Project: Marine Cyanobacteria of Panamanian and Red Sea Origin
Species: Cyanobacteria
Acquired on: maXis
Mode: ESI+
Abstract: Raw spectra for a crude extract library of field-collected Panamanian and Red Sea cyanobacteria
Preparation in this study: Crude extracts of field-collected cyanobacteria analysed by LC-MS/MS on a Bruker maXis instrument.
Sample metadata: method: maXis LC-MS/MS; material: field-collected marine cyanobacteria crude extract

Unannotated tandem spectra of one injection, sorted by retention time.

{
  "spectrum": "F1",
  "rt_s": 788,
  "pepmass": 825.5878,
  "peaks": [
  {"MZ": 128.106, "ab": 247},
  {"MZ": 303.201, "ab": 281},
  {"MZ": 317.188, "ab": 261},
  {"MZ": 317.229, "ab": 147},
  {"MZ": 345.217, "ab": 813},
  {"MZ": 346.226, "ab": 135},
  {"MZ": 387.833, "ab": 135},
  {"MZ": 388.247, "ab": 999},
  {"MZ": 389.248, "ab": 155},
  {"MZ": 477.321, "ab": 163},
  {"MZ": 478.313, "ab": 155},
  {"MZ": 533.257, "ab": 145},
  {"MZ": 541.374, "ab": 159},
  {"MZ": 571.380, "ab": 883},
  {"MZ": 572.385, "ab": 302},
  {"MZ": 575.424, "ab": 173},
  {"MZ": 653.453, "ab": 130},
  {"MZ": 684.519, "ab": 141},
  {"MZ": 822.610, "ab": 200},
  {"MZ": 823.534, "ab": 218},
  {"MZ": 823.615, "ab": 261},
  {"MZ": 823.689, "ab": 175}
]
}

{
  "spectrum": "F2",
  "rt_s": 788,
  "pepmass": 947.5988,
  "peaks": [
  {"MZ": 222.152, "ab": 106},
  {"MZ": 285.109, "ab": 99},
  {"MZ": 311.300, "ab": 89},
  {"MZ": 337.132, "ab": 124},
  {"MZ": 359.111, "ab": 130},
  {"MZ": 377.121, "ab": 205},
  {"MZ": 395.135, "ab": 98},
  {"MZ": 453.227, "ab": 91},
  {"MZ": 490.287, "ab": 92},
  {"MZ": 535.259, "ab": 99},
  {"MZ": 625.223, "ab": 167},
  {"MZ": 635.279, "ab": 111},
  {"MZ": 665.252, "ab": 95},
  {"MZ": 775.463, "ab": 106},
  {"MZ": 837.516, "ab": 91},
  {"MZ": 887.582, "ab": 159},
  {"MZ": 943.666, "ab": 198},
  {"MZ": 944.652, "ab": 545},
  {"MZ": 945.576, "ab": 123},
  {"MZ": 945.651, "ab": 198},
  {"MZ": 945.727, "ab": 111},
  {"MZ": 947.607, "ab": 999}
]
}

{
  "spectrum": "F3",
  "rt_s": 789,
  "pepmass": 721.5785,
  "peaks": [
  {"MZ": 95.087, "ab": 13},
  {"MZ": 134.098, "ab": 14},
  {"MZ": 146.123, "ab": 18},
  {"MZ": 184.094, "ab": 14},
  {"MZ": 228.086, "ab": 14},
  {"MZ": 266.177, "ab": 20},
  {"MZ": 275.282, "ab": 19},
  {"MZ": 332.250, "ab": 20},
  {"MZ": 375.243, "ab": 21},
  {"MZ": 382.370, "ab": 13},
  {"MZ": 398.299, "ab": 27},
  {"MZ": 416.307, "ab": 16},
  {"MZ": 422.299, "ab": 16},
  {"MZ": 446.246, "ab": 21},
  {"MZ": 579.455, "ab": 22},
  {"MZ": 666.534, "ab": 17},
  {"MZ": 711.519, "ab": 15},
  {"MZ": 717.578, "ab": 19},
  {"MZ": 718.588, "ab": 50},
  {"MZ": 719.485, "ab": 89},
  {"MZ": 719.554, "ab": 23},
  {"MZ": 721.584, "ab": 999}
]
}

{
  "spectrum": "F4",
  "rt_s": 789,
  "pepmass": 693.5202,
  "peaks": [
  {"MZ": 64.998, "ab": 49},
  {"MZ": 105.068, "ab": 46},
  {"MZ": 134.093, "ab": 65},
  {"MZ": 163.035, "ab": 32},
  {"MZ": 175.160, "ab": 37},
  {"MZ": 255.229, "ab": 61},
  {"MZ": 303.144, "ab": 82},
  {"MZ": 311.300, "ab": 79},
  {"MZ": 325.213, "ab": 60},
  {"MZ": 335.230, "ab": 31},
  {"MZ": 351.246, "ab": 30},
  {"MZ": 391.242, "ab": 65},
  {"MZ": 400.319, "ab": 71},
  {"MZ": 441.294, "ab": 85},
  {"MZ": 465.272, "ab": 32},
  {"MZ": 468.259, "ab": 50},
  {"MZ": 595.278, "ab": 30},
  {"MZ": 690.514, "ab": 43},
  {"MZ": 691.465, "ab": 147},
  {"MZ": 693.527, "ab": 999}
]
}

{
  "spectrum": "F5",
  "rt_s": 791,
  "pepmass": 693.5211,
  "peaks": [
  {"MZ": 134.096, "ab": 62},
  {"MZ": 135.115, "ab": 57},
  {"MZ": 152.101, "ab": 45},
  {"MZ": 163.039, "ab": 42},
  {"MZ": 229.176, "ab": 48},
  {"MZ": 256.236, "ab": 54},
  {"MZ": 282.282, "ab": 48},
  {"MZ": 301.241, "ab": 43},
  {"MZ": 303.141, "ab": 145},
  {"MZ": 329.171, "ab": 54},
  {"MZ": 335.211, "ab": 45},
  {"MZ": 369.271, "ab": 48},
  {"MZ": 391.253, "ab": 42},
  {"MZ": 395.329, "ab": 43},
  {"MZ": 400.327, "ab": 41},
  {"MZ": 525.287, "ab": 51},
  {"MZ": 594.282, "ab": 45},
  {"MZ": 641.562, "ab": 42},
  {"MZ": 690.534, "ab": 69},
  {"MZ": 691.465, "ab": 188},
  {"MZ": 691.572, "ab": 65},
  {"MZ": 693.524, "ab": 999}
]
}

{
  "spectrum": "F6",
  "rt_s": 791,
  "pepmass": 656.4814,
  "peaks": [
  {"MZ": 179.073, "ab": 125},
  {"MZ": 207.066, "ab": 224},
  {"MZ": 225.072, "ab": 389},
  {"MZ": 243.086, "ab": 116},
  {"MZ": 299.195, "ab": 269},
  {"MZ": 317.204, "ab": 999},
  {"MZ": 317.251, "ab": 135},
  {"MZ": 318.213, "ab": 143},
  {"MZ": 319.248, "ab": 108},
  {"MZ": 355.217, "ab": 147},
  {"MZ": 432.236, "ab": 204},
  {"MZ": 434.250, "ab": 105},
  {"MZ": 437.202, "ab": 157},
  {"MZ": 467.333, "ab": 147},
  {"MZ": 489.318, "ab": 254},
  {"MZ": 544.359, "ab": 175},
  {"MZ": 546.373, "ab": 255},
  {"MZ": 549.336, "ab": 181},
  {"MZ": 601.444, "ab": 143},
  {"MZ": 653.488, "ab": 210},
  {"MZ": 653.531, "ab": 108},
  {"MZ": 656.485, "ab": 985}
]
}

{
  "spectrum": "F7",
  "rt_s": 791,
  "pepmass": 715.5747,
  "peaks": [
  {"MZ": 179.065, "ab": 67},
  {"MZ": 181.069, "ab": 72},
  {"MZ": 187.144, "ab": 54},
  {"MZ": 232.075, "ab": 60},
  {"MZ": 281.102, "ab": 60},
  {"MZ": 349.198, "ab": 76},
  {"MZ": 350.197, "ab": 71},
  {"MZ": 368.271, "ab": 64},
  {"MZ": 375.255, "ab": 73},
  {"MZ": 380.263, "ab": 61},
  {"MZ": 489.352, "ab": 80},
  {"MZ": 491.367, "ab": 54},
  {"MZ": 497.437, "ab": 61},
  {"MZ": 502.352, "ab": 93},
  {"MZ": 503.367, "ab": 236},
  {"MZ": 504.376, "ab": 110},
  {"MZ": 643.005, "ab": 67},
  {"MZ": 711.500, "ab": 67},
  {"MZ": 712.528, "ab": 70},
  {"MZ": 713.347, "ab": 68},
  {"MZ": 713.570, "ab": 330},
  {"MZ": 715.576, "ab": 999}
]
}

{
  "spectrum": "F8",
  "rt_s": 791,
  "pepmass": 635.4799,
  "peaks": [
  {"MZ": 174.084, "ab": 69},
  {"MZ": 179.068, "ab": 49},
  {"MZ": 180.114, "ab": 39},
  {"MZ": 225.080, "ab": 95},
  {"MZ": 291.186, "ab": 44},
  {"MZ": 295.196, "ab": 69},
  {"MZ": 353.229, "ab": 107},
  {"MZ": 380.285, "ab": 64},
  {"MZ": 388.330, "ab": 54},
  {"MZ": 593.433, "ab": 55},
  {"MZ": 632.488, "ab": 40},
  {"MZ": 632.547, "ab": 56},
  {"MZ": 633.421, "ab": 153},
  {"MZ": 633.473, "ab": 162},
  {"MZ": 633.528, "ab": 116},
  {"MZ": 633.616, "ab": 40},
  {"MZ": 635.485, "ab": 999}
]
}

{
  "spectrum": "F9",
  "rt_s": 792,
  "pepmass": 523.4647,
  "peaks": [
  {"MZ": 282.285, "ab": 66},
  {"MZ": 310.279, "ab": 62},
  {"MZ": 521.422, "ab": 76},
  {"MZ": 523.470, "ab": 999}
]
}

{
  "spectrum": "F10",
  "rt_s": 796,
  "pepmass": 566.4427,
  "peaks": [
  {"MZ": 121.098, "ab": 151},
  {"MZ": 133.101, "ab": 162},
  {"MZ": 145.101, "ab": 118},
  {"MZ": 153.127, "ab": 254},
  {"MZ": 159.115, "ab": 256},
  {"MZ": 175.150, "ab": 130},
  {"MZ": 177.166, "ab": 151},
  {"MZ": 181.047, "ab": 239},
  {"MZ": 183.118, "ab": 118},
  {"MZ": 185.134, "ab": 169},
  {"MZ": 187.152, "ab": 130},
  {"MZ": 197.132, "ab": 138},
  {"MZ": 199.059, "ab": 294},
  {"MZ": 219.171, "ab": 169},
  {"MZ": 233.134, "ab": 119},
  {"MZ": 249.166, "ab": 173},
  {"MZ": 282.278, "ab": 308},
  {"MZ": 310.309, "ab": 230},
  {"MZ": 474.384, "ab": 699},
  {"MZ": 475.389, "ab": 151},
  {"MZ": 476.393, "ab": 135},
  {"MZ": 566.445, "ab": 999}
]
}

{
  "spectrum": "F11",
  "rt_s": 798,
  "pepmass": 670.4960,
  "peaks": [
  {"MZ": 122.098, "ab": 45},
  {"MZ": 182.056, "ab": 16},
  {"MZ": 209.128, "ab": 24},
  {"MZ": 223.135, "ab": 17},
  {"MZ": 239.092, "ab": 26},
  {"MZ": 310.140, "ab": 16},
  {"MZ": 311.311, "ab": 15},
  {"MZ": 316.118, "ab": 16},
  {"MZ": 334.126, "ab": 68},
  {"MZ": 428.241, "ab": 50},
  {"MZ": 429.241, "ab": 22},
  {"MZ": 446.250, "ab": 183},
  {"MZ": 447.254, "ab": 39},
  {"MZ": 448.252, "ab": 21},
  {"MZ": 558.376, "ab": 278},
  {"MZ": 559.377, "ab": 123},
  {"MZ": 560.383, "ab": 52},
  {"MZ": 615.467, "ab": 15},
  {"MZ": 667.487, "ab": 33},
  {"MZ": 668.553, "ab": 28},
  {"MZ": 668.660, "ab": 24},
  {"MZ": 670.501, "ab": 999}
]
}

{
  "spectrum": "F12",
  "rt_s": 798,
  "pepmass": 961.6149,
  "peaks": [
  {"MZ": 274.147, "ab": 76},
  {"MZ": 285.108, "ab": 106},
  {"MZ": 303.120, "ab": 187},
  {"MZ": 304.126, "ab": 80},
  {"MZ": 313.108, "ab": 100},
  {"MZ": 321.134, "ab": 82},
  {"MZ": 349.126, "ab": 311},
  {"MZ": 360.182, "ab": 101},
  {"MZ": 367.138, "ab": 166},
  {"MZ": 388.179, "ab": 152},
  {"MZ": 406.188, "ab": 201},
  {"MZ": 407.187, "ab": 80},
  {"MZ": 786.504, "ab": 81},
  {"MZ": 842.569, "ab": 97},
  {"MZ": 899.616, "ab": 79},
  {"MZ": 900.644, "ab": 73},
  {"MZ": 901.595, "ab": 143},
  {"MZ": 902.590, "ab": 100},
  {"MZ": 957.633, "ab": 89},
  {"MZ": 958.653, "ab": 893},
  {"MZ": 959.659, "ab": 587},
  {"MZ": 961.624, "ab": 999}
]
}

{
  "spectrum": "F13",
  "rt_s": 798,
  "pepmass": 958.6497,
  "peaks": [
  {"MZ": 303.120, "ab": 117},
  {"MZ": 314.170, "ab": 85},
  {"MZ": 321.135, "ab": 102},
  {"MZ": 322.142, "ab": 89},
  {"MZ": 330.161, "ab": 89},
  {"MZ": 349.128, "ab": 371},
  {"MZ": 360.177, "ab": 79},
  {"MZ": 367.133, "ab": 89},
  {"MZ": 405.195, "ab": 88},
  {"MZ": 462.235, "ab": 84},
  {"MZ": 519.282, "ab": 93},
  {"MZ": 729.451, "ab": 72},
  {"MZ": 786.526, "ab": 91},
  {"MZ": 849.494, "ab": 82},
  {"MZ": 880.661, "ab": 73},
  {"MZ": 898.638, "ab": 147},
  {"MZ": 899.638, "ab": 108},
  {"MZ": 901.592, "ab": 211},
  {"MZ": 902.611, "ab": 137},
  {"MZ": 955.639, "ab": 89},
  {"MZ": 956.636, "ab": 576},
  {"MZ": 958.657, "ab": 999}
]
}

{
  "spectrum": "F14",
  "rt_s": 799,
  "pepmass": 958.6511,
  "peaks": [
  {"MZ": 276.126, "ab": 59},
  {"MZ": 285.114, "ab": 92},
  {"MZ": 303.124, "ab": 103},
  {"MZ": 321.133, "ab": 109},
  {"MZ": 331.114, "ab": 154},
  {"MZ": 342.165, "ab": 61},
  {"MZ": 349.127, "ab": 376},
  {"MZ": 360.178, "ab": 72},
  {"MZ": 367.143, "ab": 99},
  {"MZ": 370.166, "ab": 88},
  {"MZ": 388.181, "ab": 105},
  {"MZ": 405.188, "ab": 99},
  {"MZ": 406.188, "ab": 221},
  {"MZ": 423.200, "ab": 107},
  {"MZ": 789.467, "ab": 58},
  {"MZ": 846.516, "ab": 73},
  {"MZ": 849.495, "ab": 62},
  {"MZ": 898.634, "ab": 162},
  {"MZ": 899.636, "ab": 160},
  {"MZ": 901.609, "ab": 197},
  {"MZ": 956.641, "ab": 280},
  {"MZ": 958.656, "ab": 999}
]
}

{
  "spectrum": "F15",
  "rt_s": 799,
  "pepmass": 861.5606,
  "peaks": [
  {"MZ": 259.095, "ab": 73},
  {"MZ": 291.085, "ab": 78},
  {"MZ": 293.101, "ab": 142},
  {"MZ": 293.174, "ab": 76},
  {"MZ": 309.088, "ab": 103},
  {"MZ": 311.112, "ab": 338},
  {"MZ": 351.107, "ab": 109},
  {"MZ": 352.110, "ab": 75},
  {"MZ": 533.246, "ab": 125},
  {"MZ": 534.276, "ab": 123},
  {"MZ": 535.276, "ab": 165},
  {"MZ": 591.260, "ab": 89},
  {"MZ": 592.259, "ab": 139},
  {"MZ": 593.275, "ab": 385},
  {"MZ": 594.279, "ab": 177},
  {"MZ": 689.417, "ab": 117},
  {"MZ": 801.551, "ab": 130},
  {"MZ": 802.552, "ab": 80},
  {"MZ": 803.562, "ab": 197},
  {"MZ": 858.602, "ab": 121},
  {"MZ": 859.612, "ab": 194},
  {"MZ": 861.570, "ab": 999}
]
}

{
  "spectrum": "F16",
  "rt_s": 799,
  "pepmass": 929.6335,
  "peaks": [
  {"MZ": 249.111, "ab": 70},
  {"MZ": 305.104, "ab": 62},
  {"MZ": 323.110, "ab": 108},
  {"MZ": 324.117, "ab": 62},
  {"MZ": 326.169, "ab": 67},
  {"MZ": 350.161, "ab": 78},
  {"MZ": 367.172, "ab": 79},
  {"MZ": 372.180, "ab": 75},
  {"MZ": 410.177, "ab": 106},
  {"MZ": 652.426, "ab": 62},
  {"MZ": 675.227, "ab": 62},
  {"MZ": 675.500, "ab": 83},
  {"MZ": 760.516, "ab": 68},
  {"MZ": 848.656, "ab": 82},
  {"MZ": 869.620, "ab": 94},
  {"MZ": 870.622, "ab": 75},
  {"MZ": 871.611, "ab": 87},
  {"MZ": 926.607, "ab": 101},
  {"MZ": 926.713, "ab": 75},
  {"MZ": 927.523, "ab": 82},
  {"MZ": 927.618, "ab": 91},
  {"MZ": 929.646, "ab": 999}
]
}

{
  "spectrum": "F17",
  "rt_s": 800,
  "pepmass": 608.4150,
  "peaks": [
  {"MZ": 209.122, "ab": 64},
  {"MZ": 368.335, "ab": 55},
  {"MZ": 605.365, "ab": 64},
  {"MZ": 605.417, "ab": 174},
  {"MZ": 605.513, "ab": 91},
  {"MZ": 606.461, "ab": 64},
  {"MZ": 606.509, "ab": 85},
  {"MZ": 606.573, "ab": 64},
  {"MZ": 608.417, "ab": 999}
]
}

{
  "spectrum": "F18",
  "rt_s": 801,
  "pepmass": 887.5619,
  "peaks": [
  {"MZ": 503.242, "ab": 38},
  {"MZ": 515.241, "ab": 54},
  {"MZ": 531.238, "ab": 231},
  {"MZ": 532.239, "ab": 101},
  {"MZ": 533.246, "ab": 24},
  {"MZ": 536.240, "ab": 31},
  {"MZ": 548.240, "ab": 56},
  {"MZ": 549.250, "ab": 189},
  {"MZ": 550.253, "ab": 49},
  {"MZ": 558.226, "ab": 23},
  {"MZ": 559.234, "ab": 187},
  {"MZ": 560.239, "ab": 66},
  {"MZ": 590.250, "ab": 36},
  {"MZ": 591.260, "ab": 999},
  {"MZ": 592.263, "ab": 358},
  {"MZ": 593.265, "ab": 110},
  {"MZ": 608.263, "ab": 154},
  {"MZ": 609.270, "ab": 429},
  {"MZ": 610.273, "ab": 182},
  {"MZ": 611.275, "ab": 57},
  {"MZ": 869.553, "ab": 51},
  {"MZ": 887.568, "ab": 649}
]
}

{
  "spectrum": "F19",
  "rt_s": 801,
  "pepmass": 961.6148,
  "peaks": [
  {"MZ": 221.077, "ab": 47},
  {"MZ": 303.122, "ab": 81},
  {"MZ": 313.111, "ab": 58},
  {"MZ": 331.119, "ab": 154},
  {"MZ": 349.127, "ab": 369},
  {"MZ": 350.135, "ab": 114},
  {"MZ": 360.181, "ab": 67},
  {"MZ": 367.140, "ab": 137},
  {"MZ": 378.195, "ab": 50},
  {"MZ": 405.183, "ab": 75},
  {"MZ": 406.186, "ab": 94},
  {"MZ": 729.444, "ab": 62},
  {"MZ": 786.508, "ab": 50},
  {"MZ": 841.583, "ab": 54},
  {"MZ": 846.542, "ab": 48},
  {"MZ": 899.641, "ab": 116},
  {"MZ": 901.607, "ab": 110},
  {"MZ": 902.618, "ab": 66},
  {"MZ": 957.642, "ab": 96},
  {"MZ": 958.657, "ab": 601},
  {"MZ": 959.663, "ab": 570},
  {"MZ": 961.618, "ab": 999}
]
}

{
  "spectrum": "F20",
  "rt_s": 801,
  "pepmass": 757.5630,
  "peaks": [
  {"MZ": 110.018, "ab": 38},
  {"MZ": 158.918, "ab": 35},
  {"MZ": 299.059, "ab": 60},
  {"MZ": 385.280, "ab": 43},
  {"MZ": 386.283, "ab": 48},
  {"MZ": 397.313, "ab": 37},
  {"MZ": 431.257, "ab": 76},
  {"MZ": 432.235, "ab": 60},
  {"MZ": 456.381, "ab": 48},
  {"MZ": 471.323, "ab": 40},
  {"MZ": 472.259, "ab": 56},
  {"MZ": 488.408, "ab": 47},
  {"MZ": 515.380, "ab": 159},
  {"MZ": 516.386, "ab": 65},
  {"MZ": 517.383, "ab": 64},
  {"MZ": 533.323, "ab": 54},
  {"MZ": 545.368, "ab": 77},
  {"MZ": 645.440, "ab": 165},
  {"MZ": 646.443, "ab": 49},
  {"MZ": 696.515, "ab": 38},
  {"MZ": 755.582, "ab": 60},
  {"MZ": 757.568, "ab": 999}
]
}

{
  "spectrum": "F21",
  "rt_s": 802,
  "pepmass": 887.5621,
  "peaks": [
  {"MZ": 503.243, "ab": 34},
  {"MZ": 515.243, "ab": 32},
  {"MZ": 521.253, "ab": 24},
  {"MZ": 531.238, "ab": 206},
  {"MZ": 532.241, "ab": 76},
  {"MZ": 533.245, "ab": 21},
  {"MZ": 548.241, "ab": 54},
  {"MZ": 549.247, "ab": 120},
  {"MZ": 550.251, "ab": 61},
  {"MZ": 559.233, "ab": 181},
  {"MZ": 560.233, "ab": 61},
  {"MZ": 590.251, "ab": 35},
  {"MZ": 591.260, "ab": 999},
  {"MZ": 592.262, "ab": 387},
  {"MZ": 593.265, "ab": 60},
  {"MZ": 608.262, "ab": 152},
  {"MZ": 609.270, "ab": 416},
  {"MZ": 610.272, "ab": 151},
  {"MZ": 611.276, "ab": 35},
  {"MZ": 869.555, "ab": 50},
  {"MZ": 870.554, "ab": 29},
  {"MZ": 887.568, "ab": 648}
]
}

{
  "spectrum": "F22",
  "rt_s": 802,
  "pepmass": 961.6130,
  "peaks": [
  {"MZ": 303.119, "ab": 86},
  {"MZ": 321.133, "ab": 95},
  {"MZ": 331.118, "ab": 63},
  {"MZ": 349.127, "ab": 388},
  {"MZ": 350.135, "ab": 130},
  {"MZ": 367.139, "ab": 236},
  {"MZ": 368.146, "ab": 124},
  {"MZ": 388.176, "ab": 64},
  {"MZ": 405.190, "ab": 65},
  {"MZ": 406.184, "ab": 100},
  {"MZ": 409.150, "ab": 64},
  {"MZ": 423.202, "ab": 64},
  {"MZ": 729.457, "ab": 85},
  {"MZ": 898.638, "ab": 125},
  {"MZ": 899.636, "ab": 88},
  {"MZ": 901.600, "ab": 110},
  {"MZ": 902.604, "ab": 78},
  {"MZ": 903.614, "ab": 102},
  {"MZ": 957.649, "ab": 68},
  {"MZ": 958.657, "ab": 999},
  {"MZ": 959.664, "ab": 656},
  {"MZ": 961.620, "ab": 891}
]
}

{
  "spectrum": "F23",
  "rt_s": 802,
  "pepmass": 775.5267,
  "peaks": [
  {"MZ": 149.094, "ab": 52},
  {"MZ": 221.082, "ab": 49},
  {"MZ": 265.072, "ab": 48},
  {"MZ": 335.219, "ab": 31},
  {"MZ": 415.385, "ab": 40},
  {"MZ": 479.158, "ab": 45},
  {"MZ": 533.259, "ab": 31},
  {"MZ": 535.285, "ab": 31},
  {"MZ": 551.274, "ab": 32},
  {"MZ": 623.417, "ab": 34},
  {"MZ": 663.409, "ab": 178},
  {"MZ": 664.417, "ab": 34},
  {"MZ": 665.421, "ab": 56},
  {"MZ": 666.428, "ab": 37},
  {"MZ": 719.465, "ab": 52},
  {"MZ": 745.456, "ab": 60},
  {"MZ": 746.459, "ab": 43},
  {"MZ": 772.561, "ab": 42},
  {"MZ": 772.608, "ab": 43},
  {"MZ": 773.569, "ab": 85},
  {"MZ": 773.625, "ab": 48},
  {"MZ": 775.530, "ab": 999}
]
}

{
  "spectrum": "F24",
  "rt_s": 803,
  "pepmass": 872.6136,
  "peaks": [
  {"MZ": 231.097, "ab": 113},
  {"MZ": 270.926, "ab": 89},
  {"MZ": 305.102, "ab": 86},
  {"MZ": 323.109, "ab": 246},
  {"MZ": 392.208, "ab": 115},
  {"MZ": 420.197, "ab": 160},
  {"MZ": 485.243, "ab": 86},
  {"MZ": 531.238, "ab": 92},
  {"MZ": 532.245, "ab": 90},
  {"MZ": 535.234, "ab": 86},
  {"MZ": 591.256, "ab": 467},
  {"MZ": 592.265, "ab": 511},
  {"MZ": 592.302, "ab": 106},
  {"MZ": 593.268, "ab": 107},
  {"MZ": 594.285, "ab": 110},
  {"MZ": 595.259, "ab": 129},
  {"MZ": 812.609, "ab": 152},
  {"MZ": 813.610, "ab": 210},
  {"MZ": 816.565, "ab": 94},
  {"MZ": 869.558, "ab": 315},
  {"MZ": 870.604, "ab": 470},
  {"MZ": 872.620, "ab": 999}
]
}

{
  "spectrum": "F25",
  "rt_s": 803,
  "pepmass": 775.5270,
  "peaks": [
  {"MZ": 149.098, "ab": 36},
  {"MZ": 221.083, "ab": 41},
  {"MZ": 265.066, "ab": 35},
  {"MZ": 341.154, "ab": 35},
  {"MZ": 414.384, "ab": 32},
  {"MZ": 477.208, "ab": 33},
  {"MZ": 511.268, "ab": 34},
  {"MZ": 517.269, "ab": 35},
  {"MZ": 533.273, "ab": 43},
  {"MZ": 551.285, "ab": 55},
  {"MZ": 552.283, "ab": 41},
  {"MZ": 589.327, "ab": 39},
  {"MZ": 605.398, "ab": 33},
  {"MZ": 631.464, "ab": 33},
  {"MZ": 663.404, "ab": 169},
  {"MZ": 664.411, "ab": 123},
  {"MZ": 665.432, "ab": 48},
  {"MZ": 717.454, "ab": 33},
  {"MZ": 746.477, "ab": 43},
  {"MZ": 772.575, "ab": 36},
  {"MZ": 773.619, "ab": 80},
  {"MZ": 775.535, "ab": 999}
]
}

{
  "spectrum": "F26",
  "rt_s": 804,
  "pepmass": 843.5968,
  "peaks": [
  {"MZ": 305.146, "ab": 81},
  {"MZ": 425.298, "ab": 69},
  {"MZ": 503.241, "ab": 365},
  {"MZ": 504.241, "ab": 140},
  {"MZ": 521.253, "ab": 162},
  {"MZ": 535.261, "ab": 85},
  {"MZ": 536.288, "ab": 70},
  {"MZ": 552.268, "ab": 74},
  {"MZ": 564.233, "ab": 66},
  {"MZ": 565.242, "ab": 467},
  {"MZ": 566.247, "ab": 243},
  {"MZ": 567.285, "ab": 124},
  {"MZ": 568.304, "ab": 78},
  {"MZ": 731.490, "ab": 102},
  {"MZ": 761.621, "ab": 84},
  {"MZ": 762.614, "ab": 71},
  {"MZ": 783.580, "ab": 99},
  {"MZ": 784.593, "ab": 112},
  {"MZ": 841.607, "ab": 72},
  {"MZ": 841.673, "ab": 109},
  {"MZ": 841.725, "ab": 67},
  {"MZ": 843.608, "ab": 999}
]
}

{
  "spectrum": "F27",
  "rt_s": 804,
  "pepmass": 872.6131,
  "peaks": [
  {"MZ": 67.033, "ab": 78},
  {"MZ": 122.097, "ab": 92},
  {"MZ": 295.111, "ab": 100},
  {"MZ": 305.103, "ab": 112},
  {"MZ": 323.109, "ab": 162},
  {"MZ": 362.159, "ab": 83},
  {"MZ": 526.411, "ab": 89},
  {"MZ": 591.257, "ab": 447},
  {"MZ": 592.256, "ab": 119},
  {"MZ": 594.281, "ab": 76},
  {"MZ": 700.493, "ab": 113},
  {"MZ": 701.506, "ab": 83},
  {"MZ": 703.472, "ab": 76},
  {"MZ": 704.451, "ab": 84},
  {"MZ": 758.481, "ab": 131},
  {"MZ": 763.476, "ab": 89},
  {"MZ": 812.607, "ab": 107},
  {"MZ": 815.564, "ab": 117},
  {"MZ": 816.603, "ab": 91},
  {"MZ": 869.556, "ab": 193},
  {"MZ": 870.598, "ab": 671},
  {"MZ": 872.618, "ab": 999}
]
}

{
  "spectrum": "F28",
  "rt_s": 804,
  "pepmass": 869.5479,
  "peaks": [
  {"MZ": 143.106, "ab": 147},
  {"MZ": 277.102, "ab": 167},
  {"MZ": 295.132, "ab": 182},
  {"MZ": 318.108, "ab": 162},
  {"MZ": 362.163, "ab": 197},
  {"MZ": 533.247, "ab": 169},
  {"MZ": 534.257, "ab": 152},
  {"MZ": 535.318, "ab": 159},
  {"MZ": 587.229, "ab": 155},
  {"MZ": 591.262, "ab": 999},
  {"MZ": 592.266, "ab": 371},
  {"MZ": 594.274, "ab": 224},
  {"MZ": 701.448, "ab": 155},
  {"MZ": 758.471, "ab": 155},
  {"MZ": 760.508, "ab": 184},
  {"MZ": 812.609, "ab": 182},
  {"MZ": 814.599, "ab": 155},
  {"MZ": 815.546, "ab": 169},
  {"MZ": 865.513, "ab": 204},
  {"MZ": 867.579, "ab": 267},
  {"MZ": 867.658, "ab": 229},
  {"MZ": 869.553, "ab": 673}
]
}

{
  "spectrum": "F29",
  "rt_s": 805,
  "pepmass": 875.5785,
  "peaks": [
  {"MZ": 233.123, "ab": 97},
  {"MZ": 259.099, "ab": 88},
  {"MZ": 262.114, "ab": 117},
  {"MZ": 277.108, "ab": 165},
  {"MZ": 305.103, "ab": 244},
  {"MZ": 323.113, "ab": 365},
  {"MZ": 324.119, "ab": 160},
  {"MZ": 350.310, "ab": 156},
  {"MZ": 379.182, "ab": 117},
  {"MZ": 420.198, "ab": 113},
  {"MZ": 526.405, "ab": 112},
  {"MZ": 595.258, "ab": 99},
  {"MZ": 703.440, "ab": 118},
  {"MZ": 760.498, "ab": 101},
  {"MZ": 812.593, "ab": 237},
  {"MZ": 813.627, "ab": 172},
  {"MZ": 815.567, "ab": 104},
  {"MZ": 816.584, "ab": 168},
  {"MZ": 871.614, "ab": 142},
  {"MZ": 872.623, "ab": 936},
  {"MZ": 873.630, "ab": 737},
  {"MZ": 875.585, "ab": 999}
]
}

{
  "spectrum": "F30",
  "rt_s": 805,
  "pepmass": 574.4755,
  "peaks": [
  {"MZ": 173.133, "ab": 31},
  {"MZ": 336.284, "ab": 47},
  {"MZ": 503.236, "ab": 48},
  {"MZ": 571.424, "ab": 78},
  {"MZ": 571.513, "ab": 41},
  {"MZ": 572.425, "ab": 34},
  {"MZ": 572.473, "ab": 55},
  {"MZ": 572.508, "ab": 41},
  {"MZ": 572.542, "ab": 57},
  {"MZ": 574.481, "ab": 999}
]
}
